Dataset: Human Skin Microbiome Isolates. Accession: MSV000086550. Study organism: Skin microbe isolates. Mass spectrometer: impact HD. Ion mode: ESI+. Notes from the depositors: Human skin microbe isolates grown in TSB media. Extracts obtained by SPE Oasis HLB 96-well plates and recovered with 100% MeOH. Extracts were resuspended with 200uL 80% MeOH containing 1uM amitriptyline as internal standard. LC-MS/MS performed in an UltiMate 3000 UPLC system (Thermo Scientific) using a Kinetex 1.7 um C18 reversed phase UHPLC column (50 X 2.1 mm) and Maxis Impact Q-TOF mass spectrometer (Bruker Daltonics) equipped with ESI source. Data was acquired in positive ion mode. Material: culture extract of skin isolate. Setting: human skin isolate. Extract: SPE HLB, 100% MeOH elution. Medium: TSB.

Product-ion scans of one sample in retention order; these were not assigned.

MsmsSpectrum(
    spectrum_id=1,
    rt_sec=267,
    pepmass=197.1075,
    masses=np.array([70.0265,72.0421,98.0271,100.0413,111.9958,124.0820,124.9873,137.0418,153.0392,154.0478,155.0536,169.1096,180.0786,197.1076]),
    heights=np.array([39,15,55,6,7,28,5,7,12,100,5,26,5,44])
)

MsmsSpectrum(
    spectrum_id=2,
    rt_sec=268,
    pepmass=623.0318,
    masses=np.array([289.9311,331.9424,351.9496,393.9629,413.9699,415.9652,455.9817,457.9785,475.9893,477.9848,540.0039,541.0065,558.0145,623.0318]),
    heights=np.array([8,12,9,24,16,14,20,7,23,37,100,8,32,83])
)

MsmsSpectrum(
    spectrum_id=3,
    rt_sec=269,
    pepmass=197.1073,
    masses=np.array([70.0268,72.0420,98.0258,100.0420,124.0821,130.9748,132.9269,137.0428,141.1120,153.0385,154.0474,155.0560,169.1090,197.1066]),
    heights=np.array([44,12,68,19,51,7,6,8,14,15,100,10,35,46])
)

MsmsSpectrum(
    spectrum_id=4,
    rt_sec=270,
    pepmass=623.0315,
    masses=np.array([289.9296,331.9428,351.9495,393.9627,413.9706,415.9664,455.9819,457.9790,475.9898,477.9850,540.0033,541.0062,558.0145,623.0314]),
    heights=np.array([9,15,11,24,15,14,20,6,26,41,100,9,35,88])
)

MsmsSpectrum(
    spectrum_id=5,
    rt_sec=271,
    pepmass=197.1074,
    masses=np.array([70.0266,98.0265,100.0417,111.9953,124.0826,137.0432,141.1126,153.0397,154.0475,155.0517,169.1093,180.0781,195.0916,197.1067]),
    heights=np.array([41,51,7,10,56,8,16,18,100,12,31,9,6,35])
)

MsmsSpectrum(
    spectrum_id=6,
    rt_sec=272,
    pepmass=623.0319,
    masses=np.array([289.9290,331.9424,351.9504,393.9630,413.9703,415.9643,455.9819,457.9780,475.9891,477.9846,540.0038,541.0062,558.0142,623.0306]),
    heights=np.array([8,14,11,23,15,12,22,8,23,36,100,11,33,86])
)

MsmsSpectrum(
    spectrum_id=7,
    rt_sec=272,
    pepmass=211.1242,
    masses=np.array([70.0265,86.0609,92.9866,98.0260,114.0599,127.0620,138.0993,153.0393,154.0481,155.1285,166.0971,183.1261,194.0950,211.1245]),
    heights=np.array([70,35,17,77,59,8,82,16,100,23,12,43,11,99])
)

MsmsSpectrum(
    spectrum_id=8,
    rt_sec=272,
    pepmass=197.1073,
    masses=np.array([70.0260,72.0431,98.0265,100.0421,111.9973,124.0822,126.0504,141.1112,153.0396,154.0483,155.0545,169.1107,180.0789,197.1079]),
    heights=np.array([48,21,52,21,6,52,8,20,22,100,6,35,17,34])
)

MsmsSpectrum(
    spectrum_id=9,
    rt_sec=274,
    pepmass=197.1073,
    masses=np.array([70.0265,72.0427,95.0153,95.0525,98.0268,100.0427,120.9989,124.0826,141.1119,153.0412,154.0477,169.1093,180.0814,197.1085]),
    heights=np.array([25,15,16,5,44,6,14,32,8,11,100,30,7,23])
)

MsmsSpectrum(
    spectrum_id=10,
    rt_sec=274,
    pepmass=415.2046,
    masses=np.array([91.0200,107.0534,117.0402,119.0290,119.0548,120.0585,130.9699,135.0517,148.9856]),
    heights=np.array([4,10,4,3,100,18,5,17,7])
)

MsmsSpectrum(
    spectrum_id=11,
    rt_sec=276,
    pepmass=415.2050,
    masses=np.array([91.0176,103.0083,105.0406,107.0531,117.0402,119.0555,120.0587,130.9735,135.0527,136.0496,205.0187,223.0294,246.9608,272.0930]),
    heights=np.array([5,4,3,13,3,100,8,6,18,3,4,4,3,3])
)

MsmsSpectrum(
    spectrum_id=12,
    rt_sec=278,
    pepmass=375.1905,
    masses=np.array([130.9723,148.9861,166.9992,179.0290,211.0594,223.0293,287.0951,302.1181,319.1258,343.1618,344.1660,358.1867,359.1893,375.1890]),
    heights=np.array([23,12,12,7,26,11,5,7,7,61,17,100,31,89])
)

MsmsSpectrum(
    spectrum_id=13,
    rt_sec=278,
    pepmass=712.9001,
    masses=np.array([86.0611,129.0726,187.1214,199.1593,201.1031,229.0999,231.0616,247.0575,258.0918,284.1454,286.1265,302.1039,399.1247,417.1370]),
    heights=np.array([50,33,22,15,58,20,100,19,20,28,28,44,33,56])
)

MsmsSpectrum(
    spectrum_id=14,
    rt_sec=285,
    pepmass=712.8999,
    masses=np.array([86.0607,129.0736,199.1599,201.1036,229.1007,231.0621,247.0590,258.0930,284.1493,286.1262,302.1031,399.1259,417.1360,418.1407]),
    heights=np.array([61,28,20,48,33,100,17,16,19,18,38,18,42,18])
)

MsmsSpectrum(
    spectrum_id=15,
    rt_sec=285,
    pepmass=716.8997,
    masses=np.array([86.0612,129.0737,176.0149,187.1242,201.1027,229.1002,231.0625,247.0580,258.0947,284.1492,286.1250,302.1016,417.1367,433.1330]),
    heights=np.array([64,65,45,30,78,35,100,81,30,33,31,45,34,29])
)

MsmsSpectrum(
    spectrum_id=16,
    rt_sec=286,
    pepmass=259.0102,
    masses=np.array([98.9426,100.9553,111.9960,112.9621,116.9548,120.0486,130.9728,134.9657,148.9865,166.9515,166.9991,184.9648,223.0284]),
    heights=np.array([9,6,7,7,7,6,100,6,99,10,32,9,9])
)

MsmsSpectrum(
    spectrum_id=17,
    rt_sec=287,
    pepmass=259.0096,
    masses=np.array([70.0265,82.9453,98.9398,112.9582,130.9727,148.9857,166.9529,166.9980,197.1088]),
    heights=np.array([5,6,18,15,100,71,8,39,6])
)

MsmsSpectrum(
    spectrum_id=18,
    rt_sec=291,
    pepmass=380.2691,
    masses=np.array([70.0262,130.9754,148.9857,169.0708,320.2448,321.2466,380.2687]),
    heights=np.array([5,10,9,6,75,19,100])
)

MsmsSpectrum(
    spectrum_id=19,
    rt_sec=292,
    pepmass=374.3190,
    masses=np.array([112.9597,130.9725,148.9854,167.0002,223.0311,255.2159,256.2203,333.1530,374.3225]),
    heights=np.array([4,30,13,10,8,100,30,5,4])
)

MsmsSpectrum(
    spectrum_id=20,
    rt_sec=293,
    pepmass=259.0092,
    masses=np.array([98.9409,112.9591,130.9727,132.9299,148.9857,155.0506,166.9550,166.9989,184.9663,197.1051]),
    heights=np.array([17,13,100,5,89,6,9,15,6,6])
)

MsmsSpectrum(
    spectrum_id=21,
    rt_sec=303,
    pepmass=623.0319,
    masses=np.array([289.9296,331.9431,351.9494,393.9633,413.9700,415.9661,455.9819,457.9787,475.9891,477.9852,540.0037,541.0051,558.0146,623.0314]),
    heights=np.array([9,14,9,24,15,14,19,6,22,38,100,8,34,75])
)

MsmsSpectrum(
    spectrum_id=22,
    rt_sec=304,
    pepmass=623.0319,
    masses=np.array([289.9301,331.9427,351.9505,393.9624,413.9696,415.9668,455.9833,457.9763,475.9887,477.9849,540.0039,541.0052,558.0151,623.0318]),
    heights=np.array([9,12,8,21,14,13,18,7,22,35,100,9,31,76])
)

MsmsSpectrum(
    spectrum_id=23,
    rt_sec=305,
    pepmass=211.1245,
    masses=np.array([70.0263,72.0054,83.9796,86.0612,98.0282,114.0598,138.0997,153.0404,154.0479,155.0530,155.1276,166.0990,183.1266,211.1250]),
    heights=np.array([48,8,8,31,44,32,75,11,69,9,9,9,27,100])
)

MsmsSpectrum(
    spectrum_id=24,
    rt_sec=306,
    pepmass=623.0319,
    masses=np.array([289.9297,331.9430,351.9508,393.9634,413.9703,415.9660,455.9821,457.9795,475.9895,477.9854,540.0040,541.0079,558.0156,623.0323]),
    heights=np.array([7,13,10,24,16,16,20,6,22,38,100,9,33,76])
)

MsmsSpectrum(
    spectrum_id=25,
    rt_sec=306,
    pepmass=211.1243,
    masses=np.array([70.0264,72.0070,86.0604,92.9879,98.0270,111.9954,114.0613,138.1000,154.0486,155.0547,155.1279,166.1000,183.1265,211.1245]),
    heights=np.array([35,8,14,9,67,7,47,73,100,12,16,11,45,77])
)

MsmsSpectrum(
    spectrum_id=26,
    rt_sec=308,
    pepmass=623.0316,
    masses=np.array([289.9309,331.9423,351.9505,393.9629,413.9716,415.9649,455.9828,457.9784,475.9890,477.9854,540.0036,541.0050,558.0150,623.0320]),
    heights=np.array([7,12,9,26,15,14,21,7,24,39,100,10,35,83])
)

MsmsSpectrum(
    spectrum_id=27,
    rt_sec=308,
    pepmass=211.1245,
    masses=np.array([70.0266,86.0610,98.0268,111.9964,114.0599,127.0566,138.1003,153.0405,154.0468,155.0533,155.1280,183.1263,194.0988,211.1240]),
    heights=np.array([72,32,50,8,35,10,69,15,100,8,14,35,9,85])
)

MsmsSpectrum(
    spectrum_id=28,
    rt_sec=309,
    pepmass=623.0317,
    masses=np.array([289.9290,331.9430,351.9504,393.9633,413.9710,415.9651,455.9825,457.9799,475.9891,477.9847,540.0038,541.0071,558.0146,623.0314]),
    heights=np.array([7,15,10,24,16,15,20,7,23,39,100,9,34,81])
)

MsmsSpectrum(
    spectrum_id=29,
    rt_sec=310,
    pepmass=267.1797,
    masses=np.array([125.0315,130.9730,148.9854,154.0384,166.9981,193.1724,267.1793]),
    heights=np.array([5,15,16,14,4,4,100])
)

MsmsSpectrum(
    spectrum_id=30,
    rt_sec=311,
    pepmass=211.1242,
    masses=np.array([70.0267,72.0056,86.0602,98.0264,114.0596,127.0575,130.9719,138.0999,153.0396,154.0489,155.1303,166.0984,183.1261,211.1247]),
    heights=np.array([84,8,34,85,41,8,9,100,14,97,17,7,28,60])
)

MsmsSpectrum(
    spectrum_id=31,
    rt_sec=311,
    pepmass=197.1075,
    masses=np.array([70.0268,72.0436,98.0261,111.9964,123.0606,124.0812,127.0565,141.1130,153.0406,154.0476,155.0523,169.1099,180.0827,197.1071]),
    heights=np.array([50,23,61,7,7,52,6,14,18,100,6,22,7,41])
)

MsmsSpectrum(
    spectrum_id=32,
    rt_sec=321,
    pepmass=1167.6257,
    masses=np.array([129.0731,166.0629,223.0892,370.1666,371.1701,483.2549,668.3808,669.3791,781.4645,782.4680,880.5314,967.5635,968.5800,969.5694]),
    heights=np.array([27,41,63,100,17,27,78,29,41,35,28,34,20,15])
)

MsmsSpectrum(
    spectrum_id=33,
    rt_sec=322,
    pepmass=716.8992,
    masses=np.array([86.0613,129.0733,176.0132,201.1035,229.1015,231.0622,247.0585,258.0934,284.1475,286.1285,300.1395,302.1032,399.1232,417.1381]),
    heights=np.array([53,27,34,55,43,100,33,29,23,25,22,26,26,36])
)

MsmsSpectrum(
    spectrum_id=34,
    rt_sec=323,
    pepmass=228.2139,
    masses=np.array([88.0406,102.0580,116.0771,125.0405,148.0583,228.2134]),
    heights=np.array([15,20,12,5,5,100])
)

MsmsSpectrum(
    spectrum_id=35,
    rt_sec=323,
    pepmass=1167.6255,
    masses=np.array([120.0509,129.0732,223.0890,299.1960,370.1673,371.1703,611.3505,668.3768,669.3827,781.4615,782.4714,880.5354,967.5742,968.5807]),
    heights=np.array([19,27,40,16,100,30,20,76,33,24,23,18,40,18])
)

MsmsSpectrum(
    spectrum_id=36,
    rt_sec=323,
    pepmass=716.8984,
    masses=np.array([86.0608,129.0732,176.0144,201.1019,229.1014,231.0628,232.0639,247.0583,258.0929,286.1259,300.1436,302.1039,417.1376,433.1322]),
    heights=np.array([43,34,29,55,23,100,17,37,32,18,18,29,37,20])
)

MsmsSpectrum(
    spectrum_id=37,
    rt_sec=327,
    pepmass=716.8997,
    masses=np.array([86.0610,129.0738,187.1216,201.1033,231.0621,232.0644,247.0598,258.0937,284.1461,286.1247,300.1438,302.1049,399.1281,417.1382]),
    heights=np.array([61,31,33,45,100,24,35,31,36,23,23,37,26,66])
)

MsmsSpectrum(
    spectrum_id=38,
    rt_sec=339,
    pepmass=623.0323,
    masses=np.array([289.9297,331.9428,351.9497,393.9626,413.9708,415.9661,455.9830,457.9778,475.9890,477.9845,540.0038,541.0084,558.0149,623.0316]),
    heights=np.array([7,14,9,26,15,16,24,7,25,41,100,9,33,80])
)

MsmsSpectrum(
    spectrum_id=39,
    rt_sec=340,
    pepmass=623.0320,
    masses=np.array([289.9294,331.9417,351.9490,393.9629,413.9697,415.9659,455.9832,457.9802,475.9894,477.9855,540.0036,541.0062,558.0153,623.0320]),
    heights=np.array([6,11,9,21,15,14,18,5,19,36,100,8,34,82])
)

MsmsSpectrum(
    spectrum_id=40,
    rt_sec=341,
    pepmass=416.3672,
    masses=np.array([88.0410,114.0601,132.0734,133.0779,150.0855,251.0312,252.0346,283.2449,301.1028,307.0971,311.2828,312.2844,416.3646]),
    heights=np.array([9,17,84,5,8,24,5,4,3,6,100,26,17])
)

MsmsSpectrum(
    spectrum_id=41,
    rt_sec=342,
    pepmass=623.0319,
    masses=np.array([287.9344,289.9308,331.9427,351.9515,393.9623,413.9707,415.9674,455.9820,475.9910,477.9846,540.0040,541.0070,558.0149,623.0312]),
    heights=np.array([5,6,11,8,20,12,13,20,21,36,100,10,29,84])
)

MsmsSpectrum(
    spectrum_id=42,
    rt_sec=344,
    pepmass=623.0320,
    masses=np.array([289.9296,331.9431,351.9509,393.9630,413.9702,415.9666,455.9819,457.9783,475.9888,477.9847,540.0043,541.0069,558.0160,623.0311]),
    heights=np.array([7,14,9,26,15,14,21,7,25,41,100,10,35,83])
)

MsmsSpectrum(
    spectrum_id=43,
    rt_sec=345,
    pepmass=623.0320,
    masses=np.array([289.9303,331.9432,351.9496,393.9630,413.9710,415.9661,455.9832,457.9786,475.9900,477.9853,540.0042,541.0081,558.0153,623.0317]),
    heights=np.array([8,14,9,26,15,15,21,8,26,40,100,9,35,75])
)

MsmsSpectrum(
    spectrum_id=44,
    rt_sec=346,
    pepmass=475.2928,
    masses=np.array([147.0916,174.9901,223.0412,251.0300,252.0343,269.0418,307.0967,308.1005,325.1074,363.1614,364.1653,365.1715,419.2264]),
    heights=np.array([5,3,3,100,11,5,82,20,2,80,15,4,4])
)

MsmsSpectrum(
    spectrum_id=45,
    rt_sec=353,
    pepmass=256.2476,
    masses=np.array([88.0396,97.0334,102.0584,116.0782,128.0814,158.1288,256.2475]),
    heights=np.array([9,5,6,12,4,4,100])
)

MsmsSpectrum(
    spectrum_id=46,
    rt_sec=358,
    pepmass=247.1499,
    masses=np.array([98.0272,107.0310,120.0511,124.0571,135.0906,148.0602,153.0412,154.0483]),
    heights=np.array([7,9,21,100,6,32,5,24])
)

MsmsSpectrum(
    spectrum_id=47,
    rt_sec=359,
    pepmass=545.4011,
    masses=np.array([483.2273,528.4725,545.3998]),
    heights=np.array([5,5,100])
)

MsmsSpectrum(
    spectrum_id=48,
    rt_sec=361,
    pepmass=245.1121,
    masses=np.array([70.0252,98.0281,120.0500,124.0569,125.0606,148.0611,153.0396,154.0485,165.0894,172.0862]),
    heights=np.array([6,7,29,100,5,14,7,23,5,8])
)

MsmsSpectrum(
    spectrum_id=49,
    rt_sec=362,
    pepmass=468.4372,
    masses=np.array([102.0586,148.9906,311.2820,312.3018,328.3070,368.3433,369.3448,468.4391]),
    heights=np.array([26,9,100,12,9,98,15,47])
)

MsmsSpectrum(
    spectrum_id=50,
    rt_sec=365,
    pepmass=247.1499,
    masses=np.array([70.0248,98.0266,103.0225,120.0511,121.0512,124.0575,125.0602,148.0594,154.0468,165.0904]),
    heights=np.array([5,5,5,22,5,100,5,17,15,6])
)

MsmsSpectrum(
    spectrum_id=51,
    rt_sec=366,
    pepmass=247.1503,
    masses=np.array([70.0263,98.0274,103.0192,107.0310,120.0516,121.0541,124.0572,148.0592,154.0492,165.0885,172.0883]),
    heights=np.array([6,7,6,9,18,4,100,18,19,8,9])
)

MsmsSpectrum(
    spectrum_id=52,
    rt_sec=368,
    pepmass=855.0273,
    masses=np.array([120.0521,143.0540,161.0665,214.0993,232.1112,378.3643,424.3728,461.2543,466.3839,467.3862,541.3019,541.8056,567.4303,833.4902]),
    heights=np.array([27,24,100,18,24,26,41,18,97,35,51,32,18,17])
)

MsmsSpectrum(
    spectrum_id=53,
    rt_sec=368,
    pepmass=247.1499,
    masses=np.array([98.0263,103.0204,107.0284,120.0504,124.0569,148.0584,149.0612,153.0393,154.0469,165.0893,172.0866]),
    heights=np.array([10,6,14,19,100,11,4,8,14,8,5])
)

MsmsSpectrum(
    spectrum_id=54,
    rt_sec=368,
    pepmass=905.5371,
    masses=np.array([120.0506,143.0543,161.0664,214.1001,221.1076,232.1124,285.1409,374.1956,378.3640,424.3765,466.3855,467.3869,549.4146,567.4341]),
    heights=np.array([36,31,100,27,20,26,23,25,17,31,94,34,18,30])
)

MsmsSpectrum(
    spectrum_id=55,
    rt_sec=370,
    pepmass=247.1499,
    masses=np.array([83.0264,93.0381,98.0264,103.0210,120.0506,124.0573,148.0600,149.0636,153.0430,154.0495,165.0866]),
    heights=np.array([5,4,9,5,22,100,22,4,4,19,5])
)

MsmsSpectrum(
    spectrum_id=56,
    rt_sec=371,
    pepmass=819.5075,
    masses=np.array([120.0502,143.0552,161.0670,232.1121,378.3648,424.3719,437.1914,461.7557,466.3842,467.3871,505.7833,506.2844,602.3629,762.4543]),
    heights=np.array([32,26,49,18,35,59,20,19,100,38,26,32,17,35])
)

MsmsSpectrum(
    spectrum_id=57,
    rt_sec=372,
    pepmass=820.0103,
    masses=np.array([120.0509,143.0541,161.0678,214.0997,232.1124,378.3665,424.3732,466.3840,467.3888,505.7808,506.2852,567.4345,762.4528,779.4467]),
    heights=np.array([28,42,54,25,27,43,86,100,28,30,25,26,43,22])
)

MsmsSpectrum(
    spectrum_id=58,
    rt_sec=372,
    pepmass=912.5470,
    masses=np.array([120.0516,143.0551,161.0662,214.0985,221.1096,232.1131,285.1446,303.1531,378.3669,411.7133,424.3750,466.3837,467.3896,567.4359]),
    heights=np.array([23,28,72,22,18,17,19,16,26,15,29,100,35,21])
)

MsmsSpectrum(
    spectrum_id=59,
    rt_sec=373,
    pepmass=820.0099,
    masses=np.array([120.0503,143.0549,161.0672,232.1077,378.3646,424.3719,437.1904,461.2519,466.3834,467.3835,505.7831,567.4376,602.3599,762.4538]),
    heights=np.array([50,36,96,25,50,78,23,22,100,26,44,23,31,50])
)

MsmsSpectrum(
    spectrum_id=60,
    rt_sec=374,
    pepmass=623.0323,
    masses=np.array([289.9297,331.9428,351.9502,393.9635,413.9713,415.9657,455.9827,457.9781,475.9898,477.9853,540.0035,541.0070,558.0155,623.0323]),
    heights=np.array([6,13,9,23,15,15,21,7,24,40,100,8,34,82])
)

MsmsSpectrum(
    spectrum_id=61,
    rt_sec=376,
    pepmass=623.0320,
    masses=np.array([289.9301,331.9434,351.9500,393.9636,413.9709,415.9659,455.9824,457.9783,475.9893,477.9859,540.0036,541.0051,558.0151,623.0317]),
    heights=np.array([8,13,11,24,17,15,21,7,25,39,100,10,33,80])
)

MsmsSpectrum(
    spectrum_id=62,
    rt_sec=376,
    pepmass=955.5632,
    masses=np.array([120.0505,143.0558,161.0677,214.0989,232.1129,303.1540,374.1952,378.3681,424.3739,466.3849,467.3852,511.2688,549.4227,567.4365]),
    heights=np.array([26,39,81,34,19,22,23,21,57,100,34,32,18,43])
)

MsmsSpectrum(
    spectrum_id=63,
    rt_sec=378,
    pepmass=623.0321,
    masses=np.array([289.9297,331.9437,351.9517,393.9630,413.9696,415.9668,455.9824,457.9765,475.9897,477.9857,540.0043,541.0069,558.0149,623.0321]),
    heights=np.array([7,12,11,26,14,14,21,7,24,35,100,9,32,81])
)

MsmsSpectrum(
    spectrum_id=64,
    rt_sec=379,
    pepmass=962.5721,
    masses=np.array([120.0499,143.0550,161.0678,214.0992,232.1122,285.1402,374.1944,424.3708,447.2346,466.3841,467.3854,482.7545,567.4341,602.2982]),
    heights=np.array([26,26,58,35,17,17,14,36,15,100,18,21,25,14])
)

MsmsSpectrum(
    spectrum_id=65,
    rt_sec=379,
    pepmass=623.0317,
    masses=np.array([289.9294,331.9421,351.9500,393.9630,413.9707,415.9661,455.9825,457.9808,475.9892,477.9848,540.0042,541.0063,558.0150,623.0317]),
    heights=np.array([9,14,11,25,18,15,21,6,23,39,100,9,31,82])
)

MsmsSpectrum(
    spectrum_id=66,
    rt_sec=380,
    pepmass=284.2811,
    masses=np.array([83.0109,83.0480,88.0400,95.0505,102.0580,116.0771,125.0684,130.0908,137.1051,144.1126,158.1298,186.1646,228.2126,284.2806]),
    heights=np.array([2,1,12,1,7,2,1,2,1,2,2,2,2,100])
)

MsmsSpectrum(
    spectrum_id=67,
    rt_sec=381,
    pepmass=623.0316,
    masses=np.array([289.9297,331.9435,351.9490,393.9634,413.9702,415.9655,455.9828,457.9770,475.9902,477.9851,540.0036,541.0073,558.0154,623.0319]),
    heights=np.array([6,11,8,23,16,15,20,6,24,37,100,10,35,88])
)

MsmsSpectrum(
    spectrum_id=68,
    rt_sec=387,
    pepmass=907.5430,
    masses=np.array([120.0503,143.0539,161.0671,214.1007,221.1125,232.1078,249.1073,285.1422,374.1944,445.2409,466.3821,470.3948,471.4006,571.4525]),
    heights=np.array([100,18,60,34,15,19,18,22,13,15,30,45,14,14])
)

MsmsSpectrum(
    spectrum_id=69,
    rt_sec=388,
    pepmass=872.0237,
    masses=np.array([120.0509,121.0541,143.0546,161.0667,214.0986,221.1090,232.1117,440.2264,442.3987,470.3936,471.3969,475.7462,553.4370,571.4411]),
    heights=np.array([100,11,28,30,13,8,13,11,15,41,11,9,10,15])
)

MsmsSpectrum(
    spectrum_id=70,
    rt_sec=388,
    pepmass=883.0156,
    masses=np.array([120.0505,121.0563,143.0545,161.0675,214.0988,221.1104,303.1543,442.3958,470.3941,471.3969,553.4331,566.7866,571.4415,840.4620]),
    heights=np.array([100,11,14,26,12,18,9,16,29,9,10,20,14,16])
)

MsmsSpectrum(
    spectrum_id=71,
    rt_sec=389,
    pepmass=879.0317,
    masses=np.array([120.0506,143.0547,161.0668,214.0991,221.1092,232.1122,303.1537,442.3984,447.2448,470.3963,471.3999,494.4172,553.4312,571.4467]),
    heights=np.array([100,28,40,20,12,17,13,15,10,36,15,11,12,14])
)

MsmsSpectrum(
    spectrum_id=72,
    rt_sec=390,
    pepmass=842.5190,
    masses=np.array([120.0504,143.0547,161.0670,214.0977,232.1111,303.1523,411.2235,442.3981,446.7433,470.3936,471.3970,553.4355,571.4476,804.4698]),
    heights=np.array([100,22,33,14,11,13,13,17,13,42,17,13,15,12])
)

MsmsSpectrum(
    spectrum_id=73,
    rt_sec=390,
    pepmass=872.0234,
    masses=np.array([120.0503,143.0535,161.0663,214.0988,232.1117,303.1516,424.3714,432.2205,442.3976,466.3793,470.3962,471.3992,553.4333,571.4449]),
    heights=np.array([100,38,43,21,22,11,9,10,13,10,39,14,10,12])
)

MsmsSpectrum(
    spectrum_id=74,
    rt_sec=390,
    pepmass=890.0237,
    masses=np.array([120.0505,143.0535,161.0673,214.0984,221.1091,249.1075,442.3965,470.3938,471.3971,494.4176,571.4464,573.7927,574.2969,854.4724]),
    heights=np.array([100,17,31,11,30,15,14,32,13,22,20,24,15,18])
)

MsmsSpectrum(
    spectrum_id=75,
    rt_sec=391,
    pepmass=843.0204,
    masses=np.array([120.0507,121.0539,143.0546,161.0667,214.0979,221.1107,232.1106,411.2247,419.2237,442.3972,470.3940,471.3986,553.4315,571.4466]),
    heights=np.array([100,8,24,25,9,6,9,7,9,13,26,14,10,16])
)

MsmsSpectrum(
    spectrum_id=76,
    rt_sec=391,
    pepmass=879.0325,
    masses=np.array([120.0503,121.0533,143.0556,161.0671,214.0977,232.1104,285.1404,303.1538,442.4015,452.4032,470.3951,494.4171,495.4155,571.4474]),
    heights=np.array([100,18,39,46,21,19,10,12,16,14,37,27,10,17])
)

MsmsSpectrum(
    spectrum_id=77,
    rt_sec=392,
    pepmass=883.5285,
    masses=np.array([120.0504,143.0541,161.0677,214.0967,221.1096,232.1117,303.1526,442.3969,452.4059,470.3924,471.3996,494.4178,495.4187,840.4714]),
    heights=np.array([100,39,37,19,14,24,13,12,19,24,16,37,18,14])
)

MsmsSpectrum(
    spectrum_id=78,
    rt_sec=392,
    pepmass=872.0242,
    masses=np.array([120.0507,121.0548,143.0538,161.0668,214.0996,232.1141,245.0838,303.1540,422.3929,423.3953,470.3949,505.7773,571.4434,808.4311]),
    heights=np.array([100,14,29,44,21,12,14,16,12,11,25,10,17,10])
)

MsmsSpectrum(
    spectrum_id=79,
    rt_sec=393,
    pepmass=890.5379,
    masses=np.array([120.0507,143.0547,161.0676,214.0988,221.1095,232.1116,406.3941,447.2448,452.4054,470.3976,494.4176,495.4164,573.7924,595.4708]),
    heights=np.array([91,52,76,36,26,22,24,20,38,20,100,29,29,18])
)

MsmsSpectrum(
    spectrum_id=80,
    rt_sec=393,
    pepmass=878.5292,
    masses=np.array([120.0501,143.0547,161.0671,214.1010,221.1093,232.1103,303.1515,332.1862,442.3982,470.3920,471.3998,494.4153,876.4982,877.0028]),
    heights=np.array([100,28,36,17,20,12,17,13,16,39,13,13,14,14])
)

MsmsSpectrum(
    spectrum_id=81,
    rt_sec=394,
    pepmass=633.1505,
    masses=np.array([223.0453,225.0300,227.0225,284.9973,286.9957,299.0502,300.0534,301.0485,355.0599,356.0613,357.0576,358.0589,359.0183,633.1512]),
    heights=np.array([11,7,7,10,7,11,6,12,16,10,26,8,5,100])
)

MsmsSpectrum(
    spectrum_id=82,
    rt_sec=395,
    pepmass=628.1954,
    masses=np.array([223.0442,224.0460,225.0241,281.0369,284.9953,299.0495,300.0504,301.0445,355.0605,356.0616,357.0574,359.0210,371.0911,625.0327]),
    heights=np.array([58,14,32,14,38,68,20,12,100,50,18,34,16,14])
)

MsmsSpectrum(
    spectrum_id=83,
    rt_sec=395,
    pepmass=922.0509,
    masses=np.array([120.0509,143.0543,161.0674,214.0984,232.1127,285.1410,303.1530,442.4025,470.3920,471.3987,475.7460,494.4161,553.4317,571.4495]),
    heights=np.array([100,29,49,22,16,10,22,20,51,19,9,14,13,23])
)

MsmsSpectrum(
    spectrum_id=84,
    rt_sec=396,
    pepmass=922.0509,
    masses=np.array([120.0507,143.0543,161.0671,214.0992,232.1113,303.1536,332.1878,442.3979,470.3946,471.3994,494.4165,535.7664,553.4334,571.4442]),
    heights=np.array([100,31,33,25,13,17,11,14,43,15,11,12,14,25])
)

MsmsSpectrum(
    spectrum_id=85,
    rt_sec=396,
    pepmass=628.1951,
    masses=np.array([73.0081,223.0446,225.0249,281.0377,284.9955,285.9973,299.0486,300.0473,341.0070,355.0601,356.0609,357.0569,359.0182,371.0912]),
    heights=np.array([13,50,33,11,45,16,64,20,12,100,40,18,28,18])
)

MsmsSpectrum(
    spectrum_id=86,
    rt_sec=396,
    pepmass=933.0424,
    masses=np.array([120.0504,143.0549,161.0666,221.1077,232.1101,303.1557,442.3998,452.4055,470.3965,471.3937,494.4150,495.4206,566.7866,571.4440]),
    heights=np.array([100,43,49,20,27,25,29,25,56,19,35,20,20,24])
)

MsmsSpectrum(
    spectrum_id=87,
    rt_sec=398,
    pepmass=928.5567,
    masses=np.array([120.0505,143.0547,161.0680,214.0993,232.1098,303.1520,442.3988,452.4024,470.3949,471.3987,482.7532,494.4155,542.7698,571.4478]),
    heights=np.array([100,42,42,17,28,17,19,18,46,16,13,30,14,23])
)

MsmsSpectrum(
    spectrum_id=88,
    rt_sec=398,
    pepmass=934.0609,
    masses=np.array([120.0508,143.0556,161.0683,214.1012,232.1128,245.0872,285.1429,406.3985,452.4027,470.3949,494.4165,495.4223,571.4492,573.7983]),
    heights=np.array([100,19,43,21,27,20,16,19,24,35,59,17,14,20])
)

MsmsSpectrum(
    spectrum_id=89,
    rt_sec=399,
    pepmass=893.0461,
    masses=np.array([120.0508,143.0549,161.0666,162.0706,214.1010,221.1093,232.1103,245.0875,303.1555,442.3962,452.4087,470.3956,494.4201,571.4506]),
    heights=np.array([100,43,51,15,18,22,22,13,12,18,17,31,23,12])
)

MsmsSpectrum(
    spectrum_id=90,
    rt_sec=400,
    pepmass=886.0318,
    masses=np.array([120.0502,143.0538,161.0676,214.1011,221.1105,232.1133,245.0845,456.4167,470.3956,494.4153,553.4354,571.4451,833.4919,879.4639]),
    heights=np.array([100,31,55,13,21,18,16,15,18,18,14,12,10,10])
)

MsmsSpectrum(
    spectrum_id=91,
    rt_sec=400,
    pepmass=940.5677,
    masses=np.array([120.0509,143.0539,161.0679,214.0978,232.1112,245.0866,303.1524,406.3998,452.4048,494.4137,495.4228,573.7927,574.2933,595.4694]),
    heights=np.array([64,35,50,28,19,20,19,25,22,100,23,28,24,23])
)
